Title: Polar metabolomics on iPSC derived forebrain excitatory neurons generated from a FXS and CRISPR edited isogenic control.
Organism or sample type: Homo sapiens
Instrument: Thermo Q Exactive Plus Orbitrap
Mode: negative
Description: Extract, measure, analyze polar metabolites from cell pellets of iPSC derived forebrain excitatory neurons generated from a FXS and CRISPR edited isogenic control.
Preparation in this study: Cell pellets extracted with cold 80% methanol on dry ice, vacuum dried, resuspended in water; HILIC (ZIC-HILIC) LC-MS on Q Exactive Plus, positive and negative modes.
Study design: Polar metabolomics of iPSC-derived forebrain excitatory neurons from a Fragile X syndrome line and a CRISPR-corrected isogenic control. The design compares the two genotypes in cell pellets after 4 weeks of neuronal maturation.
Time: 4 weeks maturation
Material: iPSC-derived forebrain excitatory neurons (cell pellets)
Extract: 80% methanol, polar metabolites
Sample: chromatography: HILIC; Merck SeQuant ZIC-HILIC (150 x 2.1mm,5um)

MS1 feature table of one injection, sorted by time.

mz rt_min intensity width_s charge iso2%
134.864 8.78 4.1e4 6 - -
289.036 8.78 3.7e4 9 - -
359.044 8.79 7.7e4 9 1 -
353.028 8.79 5.8e4 9 1 -
315.069 8.81 7.8e4 10 1 -
383.084 8.81 7.4e4 9 1 -
357.134 8.81 3.9e4 6 - -
405.066 8.81 3.2e4 9 - -
331.046 8.83 8.8e4 10 1 -
387.040 8.83 7.4e4 7 1 -
343.064 8.83 5.3e4 10 - -
381.023 8.83 5.0e4 10 - -
365.045 8.83 4.7e4 9 1 14
273.966 8.83 4.5e4 9 - -
365.058 8.84 1.2e5 9 1 -
78.958 8.86 2.1e5 6 - -
103.058 8.86 8.1e4 16 - -
411.079 8.86 6.5e4 8 - -
393.053 8.86 5.0e4 9 - -
143.035 8.86 4.5e4 7 - -
78.965 8.86 4.2e4 43 - -
242.068 8.86 4.1e4 4 - -
285.111 8.86 3.3e4 4 - -
196.022 8.88 1.8e5 16 - -
247.093 8.88 8.7e4 13 - -
105.037 8.88 8.4e4 17 - -
134.071 8.88 7.9e4 14 - -
169.051 8.88 7.0e4 6 - -
176.082 8.88 6.2e4 9 - -
97.162 8.88 5.4e4 7 - -
94.037 8.88 5.4e4 29 - -
415.035 8.88 3.7e4 7 1 -
96.992 8.90 7.9e4 13 - -
213.185 8.90 3.9e4 16 - -
133.065 8.93 1.1e5 116 - -
372.074 8.93 5.8e4 10 - -
301.065 8.95 1.5e5 9 1 -
123.901 8.95 6.0e4 20 - -
351.094 8.95 3.2e4 9 - -
329.060 8.97 1.6e5 9 - -
174.066 8.97 1.3e5 7 - -
146.054 8.97 8.2e4 7 - -
174.077 8.97 6.4e4 16 - -
280.036 8.97 5.7e4 16 - -
153.029 8.97 3.8e4 7 - -
104.024 8.97 3.1e4 10 - -
144.056 9.00 2.0e5 13 - -
160.051 9.00 2.0e5 13 - -
173.046 9.00 2.0e5 6 - -
119.024 9.00 1.9e5 6 - -
210.078 9.00 1.8e5 6 - -
216.089 9.00 1.7e5 7 - -
201.078 9.00 1.6e5 11 - -
213.089 9.00 1.6e5 13 - -
214.073 9.00 1.4e5 6 - -
228.089 9.00 1.3e5 4 - -
225.089 9.00 1.3e5 7 - -
183.067 9.00 1.3e5 9 - -
196.062 9.00 1.3e5 9 - -
89.013 9.00 1.1e5 9 - -
156.056 9.00 1.1e5 7 - -
211.073 9.00 1.1e5 6 - -
158.035 9.00 1.0e5 7 - -
135.030 9.00 9.7e4 9 - -
119.060 9.00 9.7e4 11 - -
164.082 9.00 8.8e4 9 - -
200.057 9.00 8.6e4 11 - -
203.093 9.00 8.5e4 6 - -
159.030 9.00 8.2e4 7 - -
74.992 9.00 8.2e4 16 - -
205.073 9.00 7.7e4 7 - -
217.073 9.00 7.2e4 6 - -
172.051 9.00 7.1e4 4 - -
203.057 9.00 6.6e4 7 - -
188.093 9.00 5.6e4 9 - -
269.116 9.00 5.5e4 3 - -
218.068 9.00 5.4e4 4 - -
165.077 9.00 5.2e4 13 - -
185.046 9.00 5.1e4 9 - -
201.089 9.00 5.0e4 4 - -
227.105 9.00 5.0e4 4 - -
187.073 9.00 4.4e4 6 - -
229.072 9.00 4.3e4 4 - -
94.971 9.00 4.2e4 39 - -
259.095 9.00 4.1e4 4 - -
226.109 9.00 3.9e4 3 - -
271.095 9.00 3.7e4 3 - -
231.100 9.00 3.4e4 4 - -
231.088 9.00 3.4e4 4 - -
268.095 9.00 3.3e4 4 - -
220.084 9.00 3.1e4 5 - -
227.068 9.00 3.1e4 4 - -
168.042 9.02 2.1e5 16 - -
152.011 9.02 1.1e5 16 - -
151.039 9.02 4.3e4 42 - -
95.960 9.05 1.2e5 16 - -
89.042 9.05 1.1e5 24 - -
205.960 9.05 1.1e5 14 - -
228.064 9.05 9.8e4 14 - -
315.096 9.05 4.4e4 8 - -
